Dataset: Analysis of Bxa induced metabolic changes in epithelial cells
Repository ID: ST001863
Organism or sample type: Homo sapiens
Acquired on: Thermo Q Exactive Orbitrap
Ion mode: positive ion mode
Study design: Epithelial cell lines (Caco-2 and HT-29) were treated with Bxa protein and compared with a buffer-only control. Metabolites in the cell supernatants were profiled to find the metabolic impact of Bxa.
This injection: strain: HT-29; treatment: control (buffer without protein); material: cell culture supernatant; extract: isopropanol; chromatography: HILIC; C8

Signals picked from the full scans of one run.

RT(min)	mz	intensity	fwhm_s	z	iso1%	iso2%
7.50	86.096	1.9e5	7	-	-	-
7.50	569.975	1.7e5	7	1	14	3
7.50	637.963	1.2e5	3	1	13	-
7.50	170.100	8.3e4	1	-	-	-
7.50	460.239	7.7e4	2	1	18	-
7.50	540.113	2.2e4	2	1	24	-
7.50	580.158	2.0e4	2	-	-	-
7.51	641.049	1.2e5	5	1	18	4
7.51	709.036	6.9e4	5	1	19	-
7.51	777.023	4.3e4	6	1	18	-
7.51	141.066	2.6e4	3	-	-	-
7.51	232.129	1.9e4	3	-	-	-
7.52	780.109	5.2e4	4	1	26	-
7.52	504.265	2.1e4	2	-	-	-
7.52	579.233	2.7e4	4	1	17	-
7.53	715.208	1.7e5	3	1	23	-
7.53	712.122	1.1e5	4	1	18	5
7.53	647.221	1.0e5	4	1	23	-
7.53	440.173	9.7e4	4	1	20	-
7.53	645.678	4.7e4	3	2	57	-
7.53	681.214	4.7e4	3	2	53	-
7.53	786.281	4.6e4	3	1	26	-
7.53	679.671	4.3e4	3	2	44	-
7.53	749.202	3.8e4	3	2	50	-
7.53	784.739	3.7e4	3	2	54	-
7.53	611.684	3.7e4	3	2	43	-
7.53	750.745	2.6e4	3	2	67	-
7.53	747.659	2.2e4	2	2	61	-
7.53	163.047	2.0e4	5	-	-	-
7.53	610.141	2.0e4	3	2	44	-
7.53	647.722	1.9e4	3	2	124	-
7.53	783.195	1.0e5	3	1	25	6
7.53	713.665	3.1e4	3	2	51	-
7.53	678.128	1.9e4	4	2	65	-
7.54	231.041	3.8e4	5	-	-	-
7.54	715.710	2.4e4	3	-	-	-
7.54	124.100	2.0e4	4	-	-	-
7.55	198.185	1.9e5	3	-	-	-
7.55	309.162	8.7e4	4	1	10	-
7.55	445.137	5.1e4	4	1	14	-
7.55	513.124	3.1e4	4	-	-	-
7.55	652.185	3.0e4	3	1	25	-
7.55	584.197	2.9e4	3	1	37	-
7.55	723.258	2.3e4	3	1	35	-
7.55	516.210	3.2e4	4	1	14	-
7.55	655.271	1.9e4	3	1	26	-
7.56	315.127	2.2e4	7	-	-	-
7.56	581.111	2.1e4	4	-	-	-
7.56	306.075	1.5e5	5	1	8	-
7.56	238.088	4.3e4	4	-	-	-
7.56	374.063	3.1e4	4	-	-	-
7.57	377.149	5.2e4	4	1	14	-
7.57	118.089	3.1e4	3	-	-	-
7.57	171.084	1.0e5	2	-	-	-
7.57	442.051	2.7e4	4	-	-	-
7.57	134.117	2.4e4	3	-	-	-
7.58	176.066	1.1e5	9	-	-	-
7.58	192.061	3.0e4	4	-	-	-
7.58	165.113	2.9e4	5	-	-	-
7.59	196.170	1.9e5	10	-	-	-
7.59	162.076	5.0e4	9	-	-	-
7.59	148.097	4.1e4	4	-	-	-
7.59	363.930	3.7e4	6	-	-	-
7.59	499.905	2.8e4	6	-	-	-
7.59	383.115	1.9e4	5	-	-	-
7.59	144.065	1.9e4	7	-	-	-
7.60	260.186	1.4e5	3	1	15	-
7.60	74.096	9.6e4	3	-	-	-
7.60	379.249	2.2e4	4	2	44	-
7.60	150.058	4.0e4	16	1	10	-
7.61	770.851	7.8e4	4	1	16	-
7.61	702.864	1.1e5	5	1	12	5
7.61	614.341	4.4e4	3	1	34	-
7.61	120.081	3.0e4	16	-	-	-
7.61	104.071	2.4e4	3	-	-	-
7.61	438.379	2.2e4	7	-	-	-
7.61	436.880	2.0e4	4	-	-	-
7.62	86.096	2.0e5	10	-	-	-
7.62	634.877	1.7e5	5	-	-	-
7.62	546.354	9.2e4	4	1	29	6
7.62	118.123	8.2e4	4	1	8	-
7.62	171.186	3.7e4	9	-	-	-
7.62	552.403	2.7e4	4	1	46	-
7.63	172.094	1.6e5	4	-	-	-
7.63	166.086	8.3e4	16	-	-	-
7.63	216.085	6.2e4	8	-	-	-
7.63	100.112	2.6e4	8	-	-	-
7.63	567.892	2.5e4	5	1	36	-
7.63	254.899	2.2e4	4	-	-	-
7.63	526.432	1.9e4	8	-	-	-
7.63	152.071	1.4e5	7	1	9	-
7.63	144.982	6.6e4	8	-	-	-
7.63	566.455	3.9e4	3	1	28	-
7.63	250.178	3.4e4	6	1	18	-
7.63	322.887	2.9e4	4	-	-	-
7.64	164.930	6.9e4	5	-	-	-
7.64	232.917	3.7e4	5	-	-	-
7.64	300.905	3.0e4	4	-	-	-
7.64	194.154	2.7e4	11	-	-	-
7.64	399.251	2.2e4	9	-	-	-
7.64	192.024	1.4e5	1	-	-	-
7.64	102.128	7.9e4	10	-	-	-
7.64	142.948	3.4e4	4	-	-	-
7.64	353.117	3.3e4	9	-	-	-
7.64	164.128	2.2e4	7	-	-	-
7.64	83.060	2.0e4	6	-	-	-
7.64	231.116	1.9e4	9	-	-	-
7.65	74.096	1.2e5	6	-	-	-
7.65	146.980	3.5e4	7	-	-	-
7.65	262.180	3.3e4	8	-	-	-
7.65	133.105	3.2e4	16	-	-	-
7.65	228.196	2.5e4	11	-	-	-
7.65	621.931	2.5e4	2	-	-	-
7.65	349.981	8.7e4	2	-	-	-
7.65	417.969	8.7e4	2	1	10	-
7.65	485.956	5.6e4	2	1	12	-
7.65	272.186	3.4e4	3	-	-	-
7.65	544.338	3.3e4	3	1	33	-
7.65	553.944	3.2e4	2	-	-	-
7.65	482.406	2.1e4	8	-	-	-
7.66	446.888	1.4e5	2	1	6	7
7.66	522.356	8.5e4	3	1	31	-
7.66	514.876	7.4e4	2	-	-	-
7.66	582.863	4.5e4	2	-	-	-
7.66	247.129	4.1e4	3	-	-	-
7.66	569.918	2.8e4	2	-	-	-
7.66	294.155	2.7e4	12	-	-	-
7.66	650.850	2.6e4	2	-	-	-
7.66	538.387	2.4e4	3	1	28	-
7.66	572.370	2.1e4	3	1	25	-
7.66	666.824	1.9e4	1	-	-	-
7.67	378.901	1.6e5	2	1	6	6
7.67	310.913	1.1e5	2	1	6	8
7.67	365.955	9.8e4	2	-	-	-
7.67	433.943	8.5e4	2	-	-	-
7.67	313.999	5.4e4	2	-	-	-
7.67	530.850	5.1e4	2	-	-	-
7.67	501.930	4.6e4	2	-	-	-
7.67	550.387	4.1e4	3	1	31	-
7.67	300.004	3.0e4	2	-	-	-
7.67	361.060	3.0e4	2	-	-	-
7.67	598.837	2.5e4	2	-	-	-
7.67	180.904	2.5e4	2	-	-	-
7.67	383.042	2.5e4	2	-	-	-
7.67	394.875	1.5e5	2	-	-	-
7.67	174.938	1.3e5	3	-	-	-
7.67	462.862	1.0e5	2	-	-	-
7.67	84.044	9.3e4	3	-	-	-
7.67	106.951	7.9e4	2	-	-	-
7.67	449.917	7.8e4	2	-	-	-
7.67	178.024	7.3e4	3	-	-	-
7.67	517.904	3.7e4	2	-	-	-
7.67	377.034	3.6e4	2	-	-	-
7.67	156.042	3.3e4	13	-	-	-
7.67	614.811	2.8e4	2	-	-	-
7.67	399.016	2.6e4	2	-	-	-
7.67	585.892	2.4e4	1	-	-	-
7.67	396.873	2.2e4	2	-	-	-
7.67	601.866	2.2e4	2	-	-	-
7.67	588.343	2.1e4	2	-	-	-
7.67	167.154	2.1e4	18	-	-	-
7.67	420.998	2.0e4	1	-	-	-
7.68	326.887	1.6e5	2	1	4	14
7.68	478.836	1.3e5	2	-	-	-
7.68	381.929	1.1e5	2	-	-	-
7.68	546.824	5.1e4	2	-	-	-
7.68	533.878	4.3e4	2	-	-	-
7.68	630.785	3.1e4	2	-	-	-
7.68	329.973	3.0e4	2	-	-	-
7.68	480.834	2.6e4	2	-	-	-
7.68	617.840	2.6e4	2	-	-	-
7.68	414.990	2.6e4	2	-	-	-
7.68	480.345	2.5e4	2	-	-	-
7.68	410.849	2.0e5	3	1	5	22
7.68	397.903	1.2e5	2	-	-	-
7.68	465.891	8.1e4	2	-	-	-
7.68	562.797	5.5e4	2	-	-	-
7.68	549.852	4.0e4	2	-	-	-
7.68	196.878	3.5e4	8	-	-	-
7.68	393.008	2.8e4	2	-	-	-
7.68	399.901	2.2e4	2	-	-	-
7.69	494.810	1.7e5	2	1	7	24
7.69	413.877	9.3e4	2	-	-	-
7.69	578.772	8.2e4	2	-	-	-
7.69	481.865	6.9e4	2	1	10	32
7.69	565.826	4.4e4	2	-	-	-
7.69	646.759	3.9e4	2	-	-	-
7.69	415.875	2.7e4	2	-	-	-
7.69	633.814	2.1e4	2	-	-	-
7.69	345.890	1.3e5	2	1	6	27
7.69	594.746	8.6e4	3	1	13	45
7.69	497.839	5.0e4	2	-	-	-
7.69	662.733	4.6e4	2	-	-	-
7.69	429.851	3.4e4	2	-	-	-
7.69	278.870	2.7e4	4	-	-	-
7.69	386.995	2.7e4	3	-	-	-
7.69	580.770	2.6e4	3	-	-	-
7.69	513.813	2.5e4	2	-	-	-
7.69	746.694	2.3e4	2	-	-	-
7.69	664.731	2.0e4	2	-	-	-
7.69	499.837	1.9e4	2	-	-	-
7.70	678.707	5.3e4	2	-	-	-
7.70	402.969	3.4e4	3	-	-	-
7.70	581.800	2.7e4	2	-	-	-
7.70	680.705	2.6e4	2	-	-	-
7.70	174.896	2.4e4	7	-	-	-
7.71	458.771	1.8e5	3	1	6	43
7.71	374.809	1.1e5	3	-	-	-
7.71	542.732	9.8e4	2	-	-	-
7.71	193.998	8.5e4	5	-	-	-
7.71	610.719	8.0e4	2	-	-	-
7.71	252.046	5.7e4	6	1	12	-
7.71	212.852	5.6e4	5	-	-	-
7.71	544.730	5.0e4	2	-	-	-
7.71	567.863	4.6e4	5	-	-	-
7.71	694.681	3.7e4	3	-	-	-
7.71	612.718	3.7e4	3	-	-	-
7.71	626.693	3.1e4	2	-	-	-
7.71	365.013	2.6e4	4	-	-	-
7.71	762.668	2.5e4	2	-	-	-
7.71	568.340	2.4e4	4	1	32	-
7.71	696.679	2.0e4	3	-	-	-
7.71	486.930	1.9e4	3	-	-	-
7.71	294.844	4.9e4	3	-	-	-
7.71	376.807	3.5e4	3	-	-	-
7.71	201.089	3.0e4	7	-	-	-
7.71	606.296	2.9e4	4	1	40	-
7.71	418.943	2.7e4	3	-	-	-
7.71	651.824	2.7e4	4	-	-	-
7.71	751.759	2.3e4	3	-	-	-
7.71	210.882	2.0e4	3	-	-	-
7.72	599.811	1.0e5	3	1	12	42
7.72	531.823	9.2e4	3	1	11	44
7.72	615.785	5.2e4	2	-	-	-
7.72	683.772	4.0e4	3	-	-	-
7.72	608.312	3.7e4	4	1	36	-
7.72	617.783	2.7e4	2	-	-	-
7.72	669.796	2.0e4	3	-	-	-
7.72	767.733	2.0e4	3	-	-	-
7.72	447.862	1.8e5	3	1	8	35
7.72	515.849	1.8e5	3	1	8	34
7.72	499.876	1.4e5	4	1	9	29
7.72	583.837	7.9e4	4	1	12	35
7.72	667.798	4.4e4	4	-	-	-
7.72	604.876	3.6e4	3	-	-	-
7.72	570.356	2.3e4	5	1	42	-
7.73	646.289	9.3e4	3	1	31	15
7.73	520.915	7.3e4	3	-	-	-
7.73	588.902	7.2e4	3	1	12	41
7.73	719.342	5.1e4	3	1	35	17
7.73	672.864	4.1e4	3	1	17	40
7.73	522.913	2.7e4	3	-	-	-
7.73	199.973	2.4e4	4	-	-	-
7.73	688.837	2.1e4	2	-	-	-
7.73	436.953	1.8e5	3	1	10	25
7.73	415.914	1.8e5	4	1	9	20
7.73	504.941	1.6e5	3	1	12	26
7.73	656.890	4.5e4	3	1	16	36
7.73	630.315	4.1e4	3	1	34	-
7.73	151.951	2.7e4	4	-	-	-
7.73	593.968	2.5e4	3	-	-	-
7.74	488.967	1.2e5	3	1	11	21
7.74	494.032	1.0e5	3	1	17	20
7.74	572.928	7.1e4	3	1	13	29
7.74	483.901	6.7e4	6	-	-	-
7.74	577.994	5.7e4	3	1	23	25
7.74	510.006	4.7e4	3	-	-	-
7.74	645.981	3.8e4	3	-	-	-
7.74	661.955	3.0e4	2	-	-	-
7.74	703.368	2.6e4	3	1	35	-
7.74	729.942	2.2e4	3	-	-	-
7.75	546.354	7.3e4	4	1	33	-
7.75	478.058	7.0e4	3	1	16	13
7.75	562.020	6.3e4	3	1	13	20
7.75	640.916	2.8e4	4	-	-	-
7.75	630.007	2.3e4	4	-	-	-
7.75	635.073	1.9e4	3	-	-	-
7.75	556.954	4.3e4	4	-	-	-
7.76	247.991	1.1e5	5	1	6	9
7.76	389.031	9.2e4	4	1	10	-
7.76	399.940	6.5e4	6	-	-	-
7.76	472.993	6.1e4	4	1	12	14
7.76	582.296	5.4e4	4	1	31	-
7.76	546.046	3.3e4	3	-	-	-
7.76	462.084	3.3e4	3	-	-	-
7.76	584.312	2.9e4	4	1	29	-
7.76	467.928	2.2e4	7	-	-	-
7.76	315.979	1.6e5	5	1	7	7
7.76	305.070	4.8e4	4	-	-	-
7.76	232.017	2.5e4	9	-	-	-
7.76	349.885	2.1e4	3	-	-	-
7.76	383.966	2.0e4	4	-	-	-
7.77	717.326	4.0e4	3	1	31	-
7.77	254.161	2.6e4	4	-	-	-
7.77	490.925	2.4e4	3	-	-	-
7.77	417.872	2.3e4	3	-	-	-
7.77	335.909	2.0e4	4	-	-	-
7.77	644.273	6.2e4	3	1	32	-
7.77	265.923	5.2e4	3	-	-	-
7.77	474.951	4.4e4	3	-	-	-
7.77	701.352	4.1e4	3	1	32	-
7.77	372.970	3.5e4	3	-	-	-
7.77	464.043	3.3e4	3	-	-	-
7.77	480.016	2.7e4	3	-	-	-
7.77	548.004	2.5e4	3	-	-	-
7.77	394.952	2.3e4	4	-	-	-
7.77	542.939	2.3e4	3	-	-	-
7.77	340.974	2.0e4	4	-	-	-
7.78	335.014	1.3e5	4	1	10	-
7.78	333.911	9.5e4	3	-	-	-
7.78	338.976	8.9e4	3	-	-	-
7.78	510.356	7.2e4	4	1	25	-
7.78	406.964	6.4e4	3	1	12	22
7.78	628.299	5.9e4	3	1	31	-
7.78	458.977	3.8e4	4	-	-	-
7.78	325.089	2.7e4	6	-	-	-
7.78	532.030	2.5e4	2	-	-	-
7.79	307.028	1.8e5	3	1	8	5
7.79	317.937	1.6e5	4	1	5	13
7.79	544.338	1.6e5	3	1	30	-
7.79	390.990	1.1e5	3	1	8	14
7.79	548.312	1.0e5	3	1	30	-
7.79	249.949	8.3e4	4	-	-	-
7.79	324.960	3.9e4	3	-	-	-
7.79	385.924	3.3e4	5	-	-	-
7.79	401.898	3.3e4	4	-	-	-
7.79	448.069	3.0e4	3	-	-	-
7.79	469.886	2.4e4	4	-	-	-
7.79	532.338	2.2e4	3	-	-	-
7.79	612.325	2.0e4	3	1	30	-
7.79	176.092	1.9e5	3	1	8	-
7.79	308.986	1.2e5	3	1	6	14
7.79	392.948	2.8e4	3	-	-	-
7.79	443.003	2.1e4	5	-	-	-
7.79	460.936	1.9e4	3	-	-	-
7.79	518.014	1.9e4	3	-	-	-
7.80	232.058	1.5e5	3	1	9	8
7.80	293.012	1.3e5	3	1	6	6
7.80	319.040	1.2e5	6	1	10	-
7.80	375.016	8.1e4	4	-	-	-
7.80	376.974	6.4e4	3	-	-	-
7.80	291.054	6.3e4	4	-	-	-
7.80	356.996	5.3e4	5	-	-	-
7.80	88.039	3.9e4	4	-	-	-
7.80	450.027	3.7e4	3	-	-	-
7.80	444.961	2.6e4	3	-	-	-
7.80	282.120	1.5e5	3	1	11	16
7.80	361.000	7.1e4	3	-	-	-
7.80	233.975	5.0e4	4	-	-	-
7.80	434.053	3.3e4	3	-	-	-
7.80	320.076	3.1e4	4	-	-	-
7.80	378.978	2.4e4	6	-	-	-
7.81	277.038	6.6e4	3	-	-	-
7.81	359.042	2.6e4	4	-	-	-
7.81	345.026	2.2e4	3	-	-	-
7.81	453.912	2.0e4	6	-	-	-
7.81	301.963	1.5e5	5	-	-	-
7.81	341.021	3.3e4	6	-	-	-
7.81	369.950	2.7e4	5	-	-	-
7.81	180.894	2.6e4	4	-	-	-
7.82	164.128	1.0e5	4	1	8	-
7.82	150.112	9.3e4	5	1	8	-
7.82	285.989	5.7e4	5	-	-	-
7.82	558.296	4.6e4	4	1	30	-
7.82	188.068	3.7e4	7	-	-	-
7.82	677.295	2.8e4	3	1	35	-
7.82	218.001	2.7e4	4	-	-	-
7.82	691.310	2.1e4	3	1	34	-
7.83	675.336	4.8e4	4	1	30	-
7.83	661.321	4.8e4	3	1	32	-
7.83	520.340	4.3e4	3	1	28	-
7.83	645.347	3.3e4	3	1	28	-
7.83	546.296	2.7e4	4	1	31	-
7.83	196.868	1.9e4	4	-	-	-
7.83	618.257	6.8e4	4	1	28	14
7.84	255.098	1.0e5	3	1	10	-
7.84	659.362	4.5e4	4	-	-	-
7.84	123.055	4.3e4	4	-	-	-
7.84	508.340	3.1e4	4	1	30	-
7.84	510.392	2.6e4	3	1	33	-
7.84	437.207	2.3e4	9	-	-	-
7.84	90.977	3.5e4	7	-	-	-
7.84	266.152	3.5e4	9	-	-	-
7.84	310.913	2.4e4	4	-	-	-
7.85	226.952	1.2e5	4	-	-	-
7.85	152.071	9.2e4	7	-	-	-
7.85	104.107	3.0e4	3	-	-	-
7.85	241.204	2.6e4	3	2	22	-
7.85	294.155	2.4e4	22	-	-	-
7.85	141.000	2.9e4	23	-	-	-
7.85	462.862	2.3e4	3	-	-	-
7.85	482.406	2.3e4	21	-	-	-
7.86	171.084	1.0e5	9	-	-	-
7.86	150.112	9.4e4	4	-	-	-
7.86	158.964	4.0e4	6	-	-	-
7.86	194.118	3.4e4	8	-	-	-
7.86	378.901	2.4e4	3	-	-	-
7.86	727.350	2.1e4	3	1	37	-
7.87	586.310	2.0e5	3	1	30	4
7.87	602.284	1.9e5	4	1	26	-
